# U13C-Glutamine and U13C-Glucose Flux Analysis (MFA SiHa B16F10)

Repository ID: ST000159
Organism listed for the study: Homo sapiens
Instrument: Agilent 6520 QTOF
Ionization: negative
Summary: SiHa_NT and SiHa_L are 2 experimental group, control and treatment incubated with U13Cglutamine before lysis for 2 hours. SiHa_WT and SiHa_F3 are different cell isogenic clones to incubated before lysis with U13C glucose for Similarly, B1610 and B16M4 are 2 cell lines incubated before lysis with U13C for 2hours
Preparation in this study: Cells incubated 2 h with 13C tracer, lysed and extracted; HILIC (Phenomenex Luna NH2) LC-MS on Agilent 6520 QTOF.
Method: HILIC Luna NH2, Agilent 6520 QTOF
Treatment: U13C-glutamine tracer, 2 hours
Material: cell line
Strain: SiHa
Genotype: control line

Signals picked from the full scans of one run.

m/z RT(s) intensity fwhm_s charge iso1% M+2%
208.021 829 6.1e3 28 1 18 18
273.992 830 6.1e3 23 - - -
145.099 836 1.4e4 72 - - -
540.053 837 2.3e4 22 1 20 -
662.101 837 1.4e4 21 1 28 8
684.083 837 4.0e3 21 1 30 -
663.101 837 3.6e3 21 1 32 -
562.035 838 1.1e4 22 1 21 6
243.042 838 1.0e4 20 1 10 7
176.983 838 8.4e3 57 - - -
221.060 839 1.4e4 19 1 10 -
228.932 842 5.0e3 31 - - -
188.939 847 1.5e4 33 - - -
156.952 847 4.5e3 41 - - -
294.903 848 5.5e3 31 - - -
98.953 848 3.4e3 44 - - -
175.043 850 2.3e4 116 - - -
122.968 856 8.9e3 28 - - -
116.963 857 8.6e3 47 - - -
194.940 858 5.3e3 48 - - -
280.039 873 3.6e3 19 - - -
123.993 874 3.6e3 24 - - -
168.043 875 4.6e4 22 1 6 -
242.080 875 3.9e4 23 1 10 -
78.960 875 9.3e3 23 - - -
132.030 875 5.1e3 27 - - -
483.094 876 6.4e3 18 1 21 11
521.078 876 5.1e3 19 1 29 17
278.047 877 1.5e4 23 - - -
244.057 877 1.1e4 24 - - -
461.112 877 6.1e3 17 1 22 11
95.963 878 5.5e3 22 - - -
182.059 879 1.9e4 25 - - -
96.970 879 1.7e4 24 - - -
122.983 879 1.2e4 22 - - -
275.123 879 7.9e3 20 1 22 10
152.012 879 3.3e3 24 - - -
167.036 880 5.1e3 24 - - -
356.023 882 3.8e3 26 - - -
174.955 893 4.9e3 89 1 9 -
263.006 907 3.5e3 37 - - -
308.075 910 6.3e4 22 - - -
128.035 910 8.2e3 21 1 8 -
657.123 911 1.3e4 19 1 26 -
636.144 911 1.0e4 18 1 57 20
311.093 912 4.8e4 21 1 9 7
272.089 912 4.2e4 21 1 13 -
143.046 912 1.2e4 20 1 8 -
673.098 912 5.4e3 20 1 30 29
306.077 913 1.0e6 22 1 13 -
328.058 913 8.5e4 26 1 14 7
309.083 913 1.3e4 21 1 28 -
651.114 913 7.3e3 19 1 27 28
254.078 913 5.9e3 21 1 17 -
288.065 913 5.5e3 21 - - -
260.088 913 4.4e3 23 - - -
372.022 913 4.1e3 31 - - -
635.141 914 3.7e4 17 - - -
318.077 914 4.8e3 25 - - -
160.007 914 4.3e3 20 - - -
640.158 914 4.0e3 17 - - -
695.079 914 3.5e3 23 1 28 -
350.040 915 1.5e4 31 1 17 -
366.015 915 7.3e3 32 - - -
228.099 915 6.2e3 20 - - -
679.105 915 5.4e3 21 - - -
344.032 916 1.8e4 30 - - -
177.034 916 4.3e3 27 - - -
333.075 918 4.6e3 28 - - -
660.131 919 1.1e4 13 1 35 30
682.114 922 3.8e3 15 - - -
336.899 923 3.4e3 57 - - -
353.049 925 3.2e5 17 1 21 7
375.030 926 9.2e3 18 1 22 -
267.092 926 4.9e3 14 1 15 -
391.005 930 3.3e3 17 1 24 -
173.958 932 5.7e3 100 - - -
232.924 933 1.3e4 28 - - -
231.098 933 3.8e3 8 - - -
155.947 934 3.6e3 33 - - -
172.958 935 4.8e4 106 - - -
136.937 935 7.9e3 32 - - -
292.891 936 4.6e3 55 - - -
154.947 937 3.0e4 105 - - -
202.072 937 3.5e3 16 - - -
248.973 938 7.4e3 30 - - -
203.069 938 3.4e3 14 - - -
188.057 940 1.2e4 10 - - -
174.042 942 1.0e5 7 - - -
130.052 942 1.6e4 8 1 9 -
176.047 942 5.4e3 12 - - -
161.046 943 1.6e4 6 1 8 -
178.055 943 5.2e3 7 - - -
116.969 947 5.2e3 23 - - -
117.025 951 1.0e4 19 - - -
141.023 953 3.4e3 23 - - -
613.144 954 6.6e3 20 1 30 -
121.040 954 4.8e3 19 - - -
137.035 955 5.3e4 21 - - -
115.011 955 2.3e4 21 - - -
118.022 955 3.7e3 24 - - -
119.031 956 1.7e4 27 - - -
133.021 957 8.5e4 23 1 8 15
74.032 957 3.6e3 20 - - -
136.032 958 1.1e4 23 - - -
71.021 959 4.6e3 21 - - -
636.050 961 3.7e3 15 1 32 -
650.041 962 1.1e4 20 1 23 8
666.015 962 1.1e4 20 1 27 -
628.060 963 7.0e4 20 1 20 -
494.052 964 7.4e3 21 1 19 -
564.075 964 3.4e3 20 - - -
302.541 965 3.8e4 16 2 22 -
644.033 965 3.4e4 20 1 23 15
606.078 966 3.3e5 23 1 21 6
630.065 966 4.3e3 21 - - -
174.963 966 4.0e3 20 - - -
563.073 967 1.6e4 21 - - -
248.980 967 7.3e3 22 - - -
282.034 967 6.6e3 6 - - -
172.965 968 4.2e4 25 - - -
587.032 968 1.8e4 18 1 18 7
236.994 968 1.5e4 15 1 14 20
235.996 968 3.3e3 5 - - -
207.076 969 5.8e3 31 - - -
336.906 969 4.7e3 20 - - -
522.045 969 3.9e3 18 - - -
240.006 969 3.9e3 10 - - -
565.051 970 9.6e4 19 1 18 6
425.083 970 2.9e4 19 1 18 15
603.006 970 9.9e3 19 - - -
282.028 970 6.7e3 5 - - -
447.066 970 5.2e3 19 - - -
318.983 970 4.2e3 18 1 23 -
314.970 971 7.0e3 19 - - -
258.924 971 3.4e3 7 - - -
194.938 972 3.9e3 6 - - -
568.059 972 3.8e3 18 - - -
265.084 973 3.3e3 19 1 21 -
216.983 974 1.1e4 15 1 11 -
523.048 974 3.6e3 14 1 24 19
174.947 977 7.0e3 5 - - -
252.915 978 1.1e4 7 1 11 -
404.045 978 4.8e3 12 - - -
96.965 978 4.5e3 11 - - -
289.036 979 6.0e3 18 - - -
118.944 979 6.0e3 17 - - -
274.895 979 5.5e3 19 - - -
334.864 979 4.5e3 18 - - -
273.039 979 4.3e3 15 - - -
134.919 979 4.2e3 15 - - -
426.076 980 3.5e3 7 - - -
259.023 981 1.4e4 21 1 8 -
288.950 981 6.7e3 13 1 16 -
290.871 981 4.9e3 20 - - -
323.030 985 4.7e3 20 - - -
354.046 986 5.1e3 17 - - -
200.987 988 4.0e3 17 1 12 -
121.030 989 5.3e3 16 - - -
165.020 990 4.0e3 14 - - -
165.021 991 4.6e3 9 - - -
346.056 993 9.4e3 19 - - -
116.963 997 5.6e3 57 1 7 -
310.899 1001 3.7e3 58 - - -
270.881 1004 4.6e3 40 - - -
220.888 1005 3.4e3 33 - - -
671.082 1007 5.9e3 17 1 30 -
649.100 1008 1.3e4 21 1 30 27
687.056 1008 3.3e3 19 1 36 -
633.126 1009 1.3e4 21 1 25 17
613.144 1010 9.4e3 22 - - -
616.160 1011 6.6e3 21 - - -
611.144 1013 6.2e4 22 1 27 -
305.068 1014 1.4e4 24 2 29 -
272.090 1014 4.5e3 32 - - -
370.020 1015 4.5e3 17 - - -
256.895 1019 3.6e3 25 - - -
263.005 1020 7.9e3 17 1 17 12
307.080 1021 8.2e3 58 - - -
294.882 1021 4.9e3 19 - - -
308.076 1021 4.3e3 32 - - -
312.890 1022 9.0e3 13 1 17 -
352.856 1022 4.1e3 31 - - -
311.093 1022 3.7e3 24 - - -
174.948 1023 3.7e4 22 1 7 -
234.914 1023 1.8e4 17 - - -
252.923 1023 8.9e3 15 - - -
330.894 1023 4.8e3 17 1 16 -
216.927 1023 4.2e3 16 - - -
196.920 1024 3.9e3 13 - - -
78.960 1024 3.7e3 22 - - -
176.937 1027 4.8e3 12 - - -
248.972 1027 4.2e3 94 - - -
195.906 1033 2.3e4 22 - - -
350.857 1033 9.3e3 28 1 22 -
274.882 1033 6.9e3 30 1 18 -
272.882 1034 4.2e4 23 - - -
176.896 1034 2.2e4 22 - - -
196.907 1034 1.3e4 23 - - -
177.896 1034 3.9e3 20 - - -
194.906 1035 1.4e5 21 - - -
159.893 1035 4.2e3 21 - - -
116.929 1036 2.4e4 21 - - -
192.904 1036 1.1e4 324 - - -
273.883 1037 8.9e3 24 - - -
303.084 1043 6.3e3 21 - - -
285.077 1044 3.6e3 21 - - -
116.961 1048 6.2e3 85 - - -
138.940 1052 4.2e3 234 - - -
310.895 1059 3.8e3 23 - - -
422.088 1063 4.0e3 20 - - -
270.930 1069 3.4e3 17 - - -
402.995 1074 4.6e3 19 - - -
579.026 1079 1.2e4 20 - - -
205.036 1079 6.2e3 19 - - -
616.982 1080 3.7e3 21 1 23 17
195.033 1081 3.1e4 19 - - -
191.020 1082 9.6e4 18 1 10 13
196.036 1082 1.4e4 17 1 15 3
194.030 1082 1.2e4 17 - - -
294.993 1082 3.9e3 14 - - -
115.022 1082 3.8e3 20 - - -
111.009 1084 7.4e3 18 - - -
248.870 1094 5.9e3 168 - - -
270.930 1096 3.9e3 14 - - -
114.927 1102 5.1e3 260 - - -
220.887 1105 4.9e3 159 - - -
59.016 1108 3.7e3 269 - - -
441.136 1108 3.3e3 22 - - -
440.132 1112 1.4e4 21 - - -
132.937 1113 1.1e4 199 - - -
402.011 1113 3.8e3 19 - - -
230.860 1114 3.7e3 159 - - -
236.863 1115 4.6e3 157 - - -
188.903 1122 5.8e3 168 - - -
308.837 1123 3.9e3 110 - - -
402.995 1126 1.2e4 19 1 15 -
448.004 1128 4.0e3 21 1 20 -
463.978 1129 1.1e4 20 - - -
194.936 1129 6.5e3 9 - - -
426.022 1130 4.5e4 20 1 14 -
212.911 1130 3.8e3 346 - - -
194.906 1131 1.1e4 9 - - -
308.841 1135 3.6e3 11 - - -
270.931 1147 3.8e3 61 - - -
320.062 1151 3.8e4 19 - - -
302.052 1151 2.3e4 19 1 13 5
358.018 1152 1.4e4 20 - - -
342.044 1152 5.5e3 19 1 15 -
240.052 1153 6.1e3 18 - - -
395.974 1153 3.9e3 21 - - -
321.066 1154 5.3e3 19 - - -
370.864 1164 4.2e3 61 - - -
210.914 1166 1.4e4 361 - - -
338.989 1167 3.4e3 22 - - -
308.837 1178 3.6e3 18 - - -
442.017 1181 5.6e3 22 - - -
270.881 1182 1.1e4 117 - - -
371.539 1195 6.1e3 22 2 30 -
286.912 1201 3.8e3 24 - - -
519.932 1206 9.7e3 23 - - -
402.011 1207 7.7e3 24 - - -
481.977 1209 1.8e4 24 - - -
307.079 1212 5.4e3 142 - - -
542.906 1214 6.5e3 28 - - -
558.875 1214 6.0e3 30 - - -
449.104 1214 3.8e3 21 1 24 -
480.974 1216 3.8e3 30 - - -
580.873 1217 4.3e3 22 - - -
424.976 1217 4.3e3 26 - - -
482.961 1218 6.4e4 26 1 14 6
402.995 1218 2.5e4 27 1 13 6
520.917 1219 2.4e4 27 1 16 14
524.923 1219 5.4e3 22 - - -
440.947 1219 5.4e3 36 - - -
323.029 1219 3.8e3 27 - - -
410.563 1219 3.8e3 21 2 35 -
504.944 1220 9.2e3 27 - - -
485.973 1222 4.3e3 28 - - -
134.047 1222 4.2e3 35 - - -
158.926 1225 4.9e3 36 - - -
263.476 1229 3.8e3 31 - - -
581.899 1230 1.0e4 38 - - -
603.909 1231 6.8e3 33 1 28 24
505.988 1232 1.6e5 31 1 13 4
547.944 1232 8.4e3 31 1 23 -
527.968 1233 2.2e4 33 1 18 8
346.055 1233 9.8e3 36 - - -
503.996 1233 3.6e3 27 - - -
543.943 1234 5.9e4 34 1 15 12
448.002 1234 7.1e3 36 - - -
516.972 1234 3.7e3 25 - - -
426.022 1235 5.1e4 34 1 14 -
312.897 1235 3.9e3 73 1 20 -
565.936 1236 1.3e4 36 - - -
306.077 1239 3.7e4 164 - - -
270.930 1249 3.7e3 38 - - -
286.912 1262 4.0e3 47 - - -
194.909 1263 1.8e4 186 - - -
270.930 1284 3.7e3 14 - - -
442.017 1287 1.0e4 25 - - -
521.982 1288 1.8e4 23 - - -
559.939 1289 5.0e3 24 1 22 14
543.958 1289 3.3e3 24 1 26 -
270.882 1309 1.0e4 170 - - -
196.908 1320 3.6e3 10 - - -
413.858 1321 3.7e3 34 - - -
194.906 1327 1.2e4 12 - - -
194.935 1328 7.4e3 12 - - -
416.872 1329 3.5e3 6 - - -
551.194 1336 9.1e3 25 2 58 -
194.912 1338 1.3e4 13 - - -
194.936 1354 7.8e3 77 - - -
439.875 1371 6.8e3 312 - - -
258.921 1384 2.1e4 385 - - -
380.905 1385 5.0e3 326 - - -
615.717 1387 4.5e3 28 2 65 -
500.839 1390 9.1e3 303 - - -
257.925 1391 5.3e3 333 - - -
442.870 1393 3.6e3 303 - - -
580.814 1396 5.2e3 294 - - -
499.842 1402 4.3e3 301 - - -
413.862 1403 4.8e3 31 - - -
501.839 1410 3.7e3 293 - - -
519.849 1414 6.7e3 294 - - -
441.872 1414 5.3e3 316 - - -
259.921 1414 4.4e3 360 - - -
520.848 1418 4.9e3 298 1 34 -
578.816 1419 1.4e4 298 - - -
577.819 1421 6.6e3 296 - - -
517.852 1422 8.1e3 292 - - -
413.864 1427 5.0e3 10 - - -
682.790 1427 3.5e3 268 - - -
318.888 1428 7.7e3 329 - - -
440.872 1433 1.4e4 312 - - -
518.849 1437 1.6e4 302 - - -
194.936 1440 6.5e3 31 - - -
194.926 1443 7.1e3 11 - - -
579.816 1444 6.9e3 289 - - -
413.861 1445 4.6e3 11 - - -
186.974 1445 4.0e3 385 - - -
656.792 1453 6.1e3 288 1 52 -
413.856 1455 4.7e3 33 - - -
413.860 1467 4.6e3 14 - - -
194.925 1487 5.9e3 13 - - -
339.897 1490 3.9e3 321 - - -
194.936 1492 5.5e3 10 - - -
194.905 1493 5.7e3 10 - - -
270.880 1507 4.0e3 6 - - -
413.854 1509 5.0e3 44 - - -
475.842 1532 1.9e4 321 - - -
413.854 1538 4.7e3 14 - - -
413.860 1545 5.1e3 7 - - -
194.905 1562 5.5e3 22 - - -
477.840 1565 4.3e3 309 - - -
272.883 1566 3.4e3 80 - - -
194.928 1575 6.2e3 23 - - -
458.830 1575 5.6e3 292 1 32 -
395.868 1576 1.8e4 329 - - -
596.813 1577 4.0e3 70 - - -
416.873 1578 4.9e3 317 - - -
594.776 1580 5.4e3 251 - - -
457.832 1582 6.9e3 310 - - -
413.855 1584 5.2e3 12 - - -
476.840 1585 1.5e4 318 - - -
638.783 1589 5.3e3 284 - - -
533.812 1592 5.2e3 289 - - -
552.818 1593 7.2e3 287 - - -
399.863 1593 4.2e3 292 - - -
612.785 1593 3.7e3 203 - - -
396.865 1595 7.3e4 331 - - -
337.898 1595 2.7e4 334 - - -
534.809 1595 2.1e4 316 1 43 35
414.874 1595 1.8e4 328 - - -
455.835 1595 5.0e3 308 - - -
154.947 1596 1.4e5 425 - - -
474.842 1596 5.1e4 320 - - -
335.902 1596 2.6e4 334 - - -
173.958 1596 2.2e4 428 - - -
456.832 1596 1.9e4 320 - - -
338.897 1596 1.9e4 332 - - -
136.937 1597 3.3e4 427 - - -
473.845 1597 1.2e4 321 - - -
172.958 1598 2.1e5 430 - - -
397.865 1598 2.2e4 331 - - -
398.863 1598 1.6e4 333 - - -
413.825 1598 4.8e3 8 - - -
336.899 1599 1.1e5 335 - - -
415.874 1600 6.1e3 322 - - -
194.925 1600 4.8e3 8 - - -
412.825 1602 1.4e4 335 - - -
274.881 1603 1.4e4 356 - - -
490.801 1603 5.9e3 200 - - -
275.881 1607 3.3e3 273 - - -
292.891 1609 8.1e4 269 - - -
232.925 1609 6.9e4 437 - - -
310.902 1609 3.1e4 284 1 24 20
370.868 1609 2.5e4 210 1 26 25
352.858 1609 2.1e4 296 1 26 24
233.924 1609 1.1e4 331 - - -
